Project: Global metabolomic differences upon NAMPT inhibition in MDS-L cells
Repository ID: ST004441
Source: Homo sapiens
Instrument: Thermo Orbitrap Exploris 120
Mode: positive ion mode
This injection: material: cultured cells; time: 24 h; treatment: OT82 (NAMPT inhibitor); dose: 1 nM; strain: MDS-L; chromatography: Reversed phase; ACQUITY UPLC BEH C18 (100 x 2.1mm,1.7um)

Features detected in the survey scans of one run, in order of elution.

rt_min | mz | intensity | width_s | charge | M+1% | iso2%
0.63 | 711.353 | 4.5e5 | 2 | - | - | -
0.63 | 820.819 | 3.9e5 | 1 | - | - | -
0.63 | 643.365 | 3.8e5 | 1 | 2 | 47 | -
0.63 | 567.390 | 3.5e5 | 1 | - | - | -
0.63 | 881.321 | 3.5e5 | 1 | 2 | 93 | -
0.63 | 915.315 | 3.5e5 | 1 | 2 | 58 | -
0.63 | 684.844 | 2.7e5 | 1 | - | - | -
0.63 | 949.308 | 2.4e5 | 1 | 2 | 84 | -
0.63 | 888.806 | 2.4e5 | 1 | - | - | -
0.63 | 185.042 | 2.2e5 | 2 | - | - | -
0.63 | 193.131 | 1.7e5 | 2 | - | - | -
0.63 | 911.804 | 1.5e5 | 1 | - | - | -
0.63 | 147.162 | 1.5e5 | 3 | - | - | -
0.63 | 185.115 | 1.2e5 | 2 | - | - | -
0.63 | 195.063 | 9.9e4 | 1 | - | - | -
0.63 | 726.862 | 7.5e4 | 2 | - | - | -
0.64 | 365.194 | 4.3e5 | 3 | - | - | -
0.64 | 600.284 | 3.2e5 | 2 | - | - | -
0.64 | 441.189 | 2.5e5 | 4 | - | - | -
0.64 | 240.967 | 1.5e5 | 1 | - | - | -
0.64 | 256.962 | 1.3e5 | 2 | - | - | -
0.64 | 697.850 | 4.1e5 | 1 | - | - | -
0.64 | 663.856 | 3.6e5 | 1 | - | - | -
0.64 | 765.837 | 2.8e5 | 1 | - | - | -
0.64 | 135.003 | 2.1e5 | 2 | - | - | -
0.64 | 160.181 | 1.7e5 | 4 | - | - | -
0.64 | 218.186 | 1.2e5 | 2 | - | - | -
0.65 | 168.147 | 2.2e5 | 4 | - | - | -
0.65 | 207.972 | 1.5e5 | 2 | - | - | -
0.65 | 350.832 | 4.2e5 | 1 | - | - | -
0.65 | 582.273 | 3.8e5 | 2 | - | - | -
0.65 | 296.025 | 2.3e5 | 1 | - | - | -
0.65 | 287.070 | 1.9e5 | 1 | - | - | -
0.65 | 176.122 | 1.5e5 | 3 | - | - | -
0.65 | 427.221 | 1.3e5 | 3 | - | - | -
0.66 | 464.752 | 4.9e5 | 1 | - | - | -
0.66 | 406.773 | 4.5e5 | 1 | - | - | -
0.66 | 350.811 | 4.3e5 | 1 | - | - | -
0.66 | 280.092 | 4.2e5 | 1 | - | - | -
0.66 | 150.932 | 4.0e5 | 1 | - | - | -
0.66 | 468.746 | 3.8e5 | 1 | - | - | -
0.66 | 72.081 | 2.5e5 | 3 | - | - | -
0.66 | 89.107 | 1.2e5 | 5 | - | - | -
0.66 | 338.785 | 4.9e5 | 1 | - | - | -
0.66 | 282.824 | 4.9e5 | 1 | - | - | -
0.66 | 524.708 | 4.6e5 | 1 | - | - | -
0.66 | 466.728 | 4.3e5 | 1 | - | - | -
0.66 | 328.802 | 3.5e5 | 1 | - | - | -
0.66 | 522.711 | 2.5e5 | 1 | - | - | -
0.66 | 642.622 | 2.2e5 | 1 | - | - | -
0.66 | 584.663 | 2.0e5 | 1 | - | - | -
0.66 | 638.629 | 1.2e5 | 2 | - | - | -
0.66 | 516.656 | 5.0e5 | 1 | - | - | -
0.66 | 618.596 | 4.9e5 | 1 | - | - | -
0.66 | 574.614 | 4.8e5 | 1 | - | - | -
0.66 | 514.659 | 4.5e5 | 1 | - | - | -
0.66 | 192.126 | 4.4e5 | 1 | - | - | -
0.66 | 396.744 | 4.4e5 | 1 | - | - | -
0.66 | 554.646 | 4.0e5 | 1 | - | - | -
0.66 | 676.554 | 3.8e5 | 1 | - | - | -
0.66 | 672.561 | 3.8e5 | 1 | - | - | -
0.66 | 732.516 | 3.7e5 | 1 | - | - | -
0.66 | 576.611 | 2.7e5 | 1 | - | - | -
0.66 | 460.694 | 2.7e5 | 1 | - | - | -
0.66 | 454.702 | 2.6e5 | 1 | - | - | -
0.66 | 572.617 | 2.6e5 | 1 | - | - | -
0.66 | 734.513 | 2.3e5 | 1 | - | - | -
0.66 | 678.551 | 2.3e5 | 1 | - | - | -
0.66 | 98.920 | 2.3e5 | 2 | - | - | -
0.66 | 640.625 | 2.2e5 | 2 | - | - | -
0.66 | 562.634 | 2.2e5 | 1 | - | - | -
0.66 | 612.605 | 2.1e5 | 1 | - | - | -
0.66 | 285.996 | 2.0e5 | 2 | - | - | -
0.66 | 736.510 | 1.4e5 | 1 | - | - | -
0.66 | 698.583 | 1.1e5 | 1 | - | - | -
0.67 | 214.836 | 5.0e5 | 2 | - | - | -
0.67 | 212.839 | 4.7e5 | 2 | - | - | -
0.67 | 112.896 | 4.4e5 | 2 | - | - | -
0.67 | 264.014 | 3.9e5 | 1 | - | - | -
0.67 | 588.612 | 3.4e5 | 2 | - | - | -
0.67 | 222.029 | 1.9e5 | 2 | - | - | -
0.67 | 788.479 | 1.8e5 | 1 | - | - | -
0.67 | 288.769 | 1.7e5 | 1 | - | - | -
0.67 | 406.683 | 1.5e5 | 1 | - | - | -
0.67 | 602.576 | 4.8e5 | 1 | - | - | -
0.67 | 720.490 | 4.8e5 | 1 | - | - | -
0.67 | 142.901 | 4.6e5 | 2 | - | - | -
0.67 | 460.714 | 4.6e5 | 4 | - | - | -
0.67 | 436.735 | 4.5e5 | 2 | - | - | -
0.67 | 800.414 | 4.5e5 | 1 | - | - | -
0.67 | 474.691 | 4.5e5 | 5 | - | - | -
0.67 | 532.650 | 4.4e5 | 2 | - | - | -
0.67 | 648.567 | 4.3e5 | 1 | - | - | -
0.67 | 590.609 | 4.3e5 | 2 | - | - | -
0.67 | 612.561 | 4.2e5 | 1 | - | - | -
0.67 | 842.446 | 3.9e5 | 1 | - | - | -
0.67 | 470.697 | 3.8e5 | 2 | - | - | -
0.67 | 626.538 | 3.8e5 | 1 | - | - | -
0.67 | 748.510 | 3.7e5 | 2 | - | - | -
0.67 | 502.632 | 3.7e5 | 2 | - | - | -
